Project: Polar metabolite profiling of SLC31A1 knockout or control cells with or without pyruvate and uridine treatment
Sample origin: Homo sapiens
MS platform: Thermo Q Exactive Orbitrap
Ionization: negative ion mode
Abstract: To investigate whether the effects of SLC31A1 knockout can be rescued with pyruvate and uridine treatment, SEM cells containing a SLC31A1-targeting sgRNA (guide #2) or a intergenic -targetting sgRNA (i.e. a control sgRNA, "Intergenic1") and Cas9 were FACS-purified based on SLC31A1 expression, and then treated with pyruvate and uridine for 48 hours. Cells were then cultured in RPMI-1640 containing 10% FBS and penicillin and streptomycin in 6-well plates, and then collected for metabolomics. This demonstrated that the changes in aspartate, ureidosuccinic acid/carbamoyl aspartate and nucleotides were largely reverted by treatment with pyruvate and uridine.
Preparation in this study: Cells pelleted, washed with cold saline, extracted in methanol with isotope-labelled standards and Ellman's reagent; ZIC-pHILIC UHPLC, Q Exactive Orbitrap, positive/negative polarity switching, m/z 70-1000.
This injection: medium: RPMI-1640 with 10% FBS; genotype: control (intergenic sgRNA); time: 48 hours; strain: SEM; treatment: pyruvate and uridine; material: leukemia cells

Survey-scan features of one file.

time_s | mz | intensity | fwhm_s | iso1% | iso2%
177 | 186.004 | 3.1e5 | 16 | - | -
177 | 392.986 | 2.8e5 | 30 | - | -
177 | 179.055 | 2.3e5 | 9 | - | -
177 | 287.997 | 1.7e5 | 12 | - | -
177 | 204.981 | 1.5e5 | 7 | - | -
177 | 121.999 | 1.4e5 | 7 | - | -
177 | 230.986 | 1.1e5 | 19 | - | -
177 | 224.987 | 1.1e5 | 4 | - | -
177 | 153.959 | 1.0e5 | 12 | - | -
177 | 272.050 | 8.5e4 | 10 | - | -
177 | 179.005 | 7.1e4 | 6 | - | -
178 | 85.029 | 2.9e5 | 42 | - | -
178 | 321.966 | 2.0e5 | 15 | - | -
178 | 145.051 | 1.2e5 | 15 | - | -
178 | 179.017 | 8.9e4 | 10 | - | -
178 | 194.006 | 8.2e4 | 6 | - | -
180 | 151.998 | 3.6e5 | 63 | - | -
180 | 94.996 | 2.3e5 | 7 | - | -
180 | 96.970 | 1.7e5 | 44 | - | -
180 | 150.998 | 1.7e5 | 22 | - | -
180 | 148.946 | 1.6e5 | 13 | - | -
180 | 381.012 | 1.6e5 | 12 | - | -
180 | 184.952 | 1.5e5 | 6 | - | -
180 | 126.987 | 1.0e5 | 12 | - | -
180 | 291.983 | 9.1e4 | 27 | - | -
180 | 153.975 | 9.0e4 | 6 | - | -
181 | 426.891 | 3.6e5 | 6 | - | -
181 | 413.959 | 1.0e5 | 10 | - | -
181 | 166.999 | 4.4e5 | 15 | - | -
181 | 171.030 | 2.3e5 | 15 | - | -
181 | 230.995 | 9.9e4 | 9 | - | -
181 | 385.947 | 7.1e4 | 6 | - | -
182 | 461.908 | 4.7e5 | 31 | - | -
183 | 152.971 | 1.4e6 | 40 | - | -
183 | 124.991 | 1.4e6 | 12 | - | -
183 | 167.988 | 9.3e5 | 53 | - | -
183 | 260.923 | 4.3e5 | 24 | - | -
184 | 135.030 | 1.4e6 | 19 | - | -
184 | 151.963 | 9.8e5 | 33 | - | -
184 | 161.009 | 5.6e5 | 13 | - | -
